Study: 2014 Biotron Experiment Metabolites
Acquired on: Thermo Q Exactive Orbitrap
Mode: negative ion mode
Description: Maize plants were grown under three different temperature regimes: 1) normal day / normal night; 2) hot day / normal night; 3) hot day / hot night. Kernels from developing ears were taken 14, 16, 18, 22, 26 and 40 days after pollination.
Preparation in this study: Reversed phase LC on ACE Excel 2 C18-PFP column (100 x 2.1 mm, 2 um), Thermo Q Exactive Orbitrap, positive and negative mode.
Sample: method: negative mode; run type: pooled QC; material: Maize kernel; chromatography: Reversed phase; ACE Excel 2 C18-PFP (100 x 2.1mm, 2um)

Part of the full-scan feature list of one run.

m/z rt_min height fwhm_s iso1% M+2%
91.0031 14.97 7.2e6 6 - -
91.0031 15.04 6.8e6 2 - -
91.0031 15.08 7.1e6 2 - -
91.0031 15.11 6.9e6 7 - -
91.0031 15.25 6.6e6 2 - -
91.0031 15.28 6.8e6 4 - -
91.0031 15.33 6.7e6 2 - -
91.0031 15.35 6.8e6 5 - -
250.1445 15.35 8.8e5 5 15 -
91.0031 15.43 6.7e6 4 - -
91.0031 15.51 6.8e6 4 - -
106.0408 15.56 8.9e5 1 - -
91.0031 15.57 6.6e6 1 - -
91.0031 15.59 6.5e6 2 - -
91.0031 15.63 6.2e6 1 - -
91.0031 15.64 6.5e6 4 - -
830.5913 15.65 7.7e5 172 - -
826.5587 15.69 1.4e6 136 - -
91.0031 15.76 6.4e6 6 - -
745.5036 15.76 5.9e5 165 - -
827.5625 15.77 7.2e5 136 - -
91.0031 15.96 6.4e6 2 - -
91.0031 16.07 6.3e6 12 - -
91.0031 16.18 6.3e6 5 - -
91.0031 16.29 6.3e6 5 - -
91.0031 16.31 6.1e6 4 - -
279.2329 16.41 1.5e6 6 21 2
347.2194 16.41 6.1e5 6 22 -
91.0031 16.49 6.2e6 4 - -
91.0031 16.65 6.7e6 10 - -
91.0031 16.75 7.4e6 7 - -
91.0031 16.81 7.6e6 4 - -
91.0031 16.86 7.9e6 5 - -
91.0031 16.91 8.3e6 2 - -
91.0031 16.95 8.5e6 6 2 -
803.5635 16.99 7.6e5 95 - -
131.0361 17.02 4.4e7 2 6 2
83.0246 17.02 3.2e7 1 3 -
117.0206 17.02 1.9e7 3 4 17
122.0358 17.02 1.4e7 2 4 -
110.0358 17.02 1.2e7 2 3 -
145.0517 17.02 1.1e7 2 7 2
120.0203 17.02 9.7e6 3 4 3
107.0360 17.02 9.6e6 2 4 14
108.0200 17.02 9.0e6 2 4 3
143.0360 17.02 7.8e6 3 8 14
170.0471 17.02 6.6e6 2 7 8
144.0441 17.02 6.5e6 4 6 -
133.0519 17.02 6.4e6 2 5 2
158.0470 17.02 6.3e6 2 7 13
130.0283 17.02 6.3e6 3 - -
156.0313 17.02 6.1e6 2 7 25
147.0310 17.02 6.0e6 2 5 4
134.0359 17.02 6.0e6 2 7 6
121.0281 17.02 4.9e6 3 - -
142.0156 17.02 4.8e6 2 5 -
172.0624 17.02 4.6e6 2 9 -
120.0565 17.02 3.9e6 2 5 -
161.0464 17.02 3.8e6 2 6 -
149.0467 17.02 3.7e6 1 5 4
159.0311 17.02 3.6e6 2 5 10
119.0362 17.02 3.3e6 3 - -
124.0152 17.02 3.2e6 1 - -
182.0470 17.02 3.1e6 2 9 14
184.0623 17.02 3.0e6 2 10 8
135.0312 17.02 3.0e6 2 - -
146.0470 17.02 3.0e6 2 7 -
174.0416 17.02 2.9e6 1 - -
159.0673 17.02 2.9e6 2 8 -
136.0515 17.02 2.4e6 2 - -
132.0313 17.02 2.4e6 1 - -
168.0314 17.02 2.4e6 3 7 20
173.0464 17.02 2.3e6 2 - -
197.0576 17.02 2.3e6 1 - -
144.0312 17.02 2.2e6 2 - -
99.0196 17.02 2.1e6 2 - -
123.0312 17.02 2.0e6 1 - -
107.0123 17.02 2.0e6 2 - -
188.0574 17.02 2.0e6 1 - -
133.0155 17.02 1.9e6 2 - -
121.0518 17.02 1.9e6 2 - -
145.0155 17.02 1.8e6 2 - -
169.0389 17.02 1.7e6 3 - -
148.0513 17.02 1.6e6 2 - -
183.0421 17.02 1.6e6 1 - -
160.0625 17.02 1.6e6 2 - -
147.0674 17.02 1.5e6 2 - -
196.0625 17.02 1.4e6 2 10 21
186.0416 17.02 1.4e6 1 - -
160.0388 17.02 1.2e6 2 - -
183.0545 17.02 1.2e6 2 - -
163.0623 17.02 1.2e6 2 - -
165.0416 17.02 1.2e6 2 - -
129.0207 17.02 1.1e6 6 - -
171.0310 17.02 1.1e6 2 - -
109.0040 17.02 1.1e6 4 - -
200.0576 17.02 1.1e6 1 - -
185.0575 17.02 1.0e6 1 - -
211.0730 17.02 1.0e6 1 - -
82.0166 17.02 1.0e6 4 - -
146.0232 17.02 9.8e5 2 - -
138.0307 17.02 9.6e5 2 - -
186.0784 17.02 9.5e5 2 - -
209.0574 17.02 9.4e5 2 - -
135.0436 17.02 9.4e5 2 - -
136.0150 17.02 9.2e5 2 - -
171.0548 17.02 8.9e5 2 - -
198.0783 17.02 8.9e5 1 - -
175.0621 17.02 8.8e5 2 - -
176.0574 17.02 8.7e5 1 - -
195.0419 17.02 8.5e5 1 - -
199.0735 17.02 8.1e5 1 - -
198.0419 17.02 7.9e5 1 - -
160.0262 17.02 7.8e5 2 - -
121.0154 17.02 7.8e5 2 - -
171.0421 17.02 7.8e5 2 - -
148.0388 17.02 7.8e5 1 - -
155.0236 17.02 7.7e5 3 - -
162.0419 17.02 6.6e5 1 - -
169.0264 17.02 6.6e5 1 - -
172.0262 17.02 6.5e5 1 - -
148.0628 17.02 6.5e5 2 - -
164.0463 17.02 6.4e5 2 - -
137.0466 17.02 6.4e5 1 - -
174.0781 17.02 6.2e5 1 - -
223.0736 17.02 6.1e5 1 - -
187.0621 17.02 6.0e5 3 - -
202.0729 17.02 5.9e5 1 - -
184.0262 17.02 5.9e5 1 - -
151.0260 17.02 5.8e5 1 - -
173.0339 17.02 5.7e5 1 - -
135.0674 17.02 5.6e5 1 - -
162.0543 17.02 5.4e5 2 - -
173.0701 17.02 5.1e5 2 - -
106.0408 17.03 2.4e7 3 5 2
92.0250 17.03 1.8e7 4 5 1
90.0093 17.03 1.6e7 2 4 2
118.0410 17.03 1.0e7 6 6 17
141.0206 17.03 9.2e6 4 7 4
157.0516 17.03 7.4e6 3 7 21
155.0361 17.03 5.8e6 5 8 13
105.0329 17.03 5.3e6 4 - -
104.0251 17.03 4.5e6 8 5 15
132.0201 17.03 4.4e6 3 6 12
118.0045 17.03 4.0e6 3 5 -
119.0488 17.03 3.8e6 5 6 -
93.0089 17.03 3.4e6 6 5 -
107.0248 17.03 2.9e6 5 6 13
128.0128 17.03 2.8e6 8 - -
132.0564 17.03 2.7e6 3 8 13
146.0359 17.03 2.3e6 3 6 13
144.0203 17.03 2.2e6 4 - -
95.0247 17.03 1.9e6 4 - -
124.0516 17.03 1.7e6 2 - -
150.0306 17.03 1.5e6 2 - -
158.0593 17.03 1.5e6 3 - -
104.0126 17.03 1.3e6 10 - -
171.0675 17.03 1.3e6 3 - -
93.0202 17.03 1.1e6 4 - -
133.0280 17.03 1.1e6 3 - -
123.0200 17.03 1.0e6 5 - -
134.0595 17.03 1.0e6 3 - -
166.0157 17.03 1.0e6 4 - -
109.0280 17.03 9.9e5 2 - -
156.0439 17.03 9.8e5 5 - -
121.0407 17.03 9.7e5 4 - -
94.0042 17.03 9.2e5 4 - -
194.0469 17.03 8.7e5 3 - -
111.0198 17.03 8.5e5 8 - -
185.0464 17.03 8.0e5 3 - -
94.0406 17.03 6.6e5 4 - -
96.0325 17.03 6.3e5 4 - -
125.0355 17.03 6.1e5 4 - -
135.0198 17.03 5.9e5 4 - -
173.0575 17.03 5.9e5 1 - -
208.0626 17.03 5.1e5 3 - -
183.0310 17.03 5.1e5 3 - -
116.0252 17.03 2.5e7 8 7 3
130.0410 17.03 7.9e6 7 8 34
91.0296 17.03 3.8e6 10 6 21
142.0409 17.03 3.6e6 7 7 17
128.0253 17.03 3.5e6 11 - -
169.0515 17.03 2.1e6 4 - -
167.0360 17.03 2.1e6 7 9 8
154.0284 17.03 1.9e6 8 - -
142.0282 17.03 1.8e6 8 - -
144.0564 17.03 1.7e6 4 - -
124.0277 17.03 1.4e6 6 - -
80.0009 17.03 1.3e6 11 - -
152.9391 17.03 1.3e6 4 - -
171.9336 17.03 1.3e6 3 - -
181.0517 17.03 1.2e6 6 12 24
127.9440 17.03 9.5e5 4 - -
180.0312 17.03 9.3e5 4 - -
80.0248 17.03 8.1e5 5 - -
156.0564 17.03 7.8e5 5 - -
148.9446 17.03 6.5e5 4 - -
183.0673 17.03 6.0e5 4 - -
167.9391 17.03 6.0e5 3 - -
129.0332 17.04 4.1e6 7 8 -
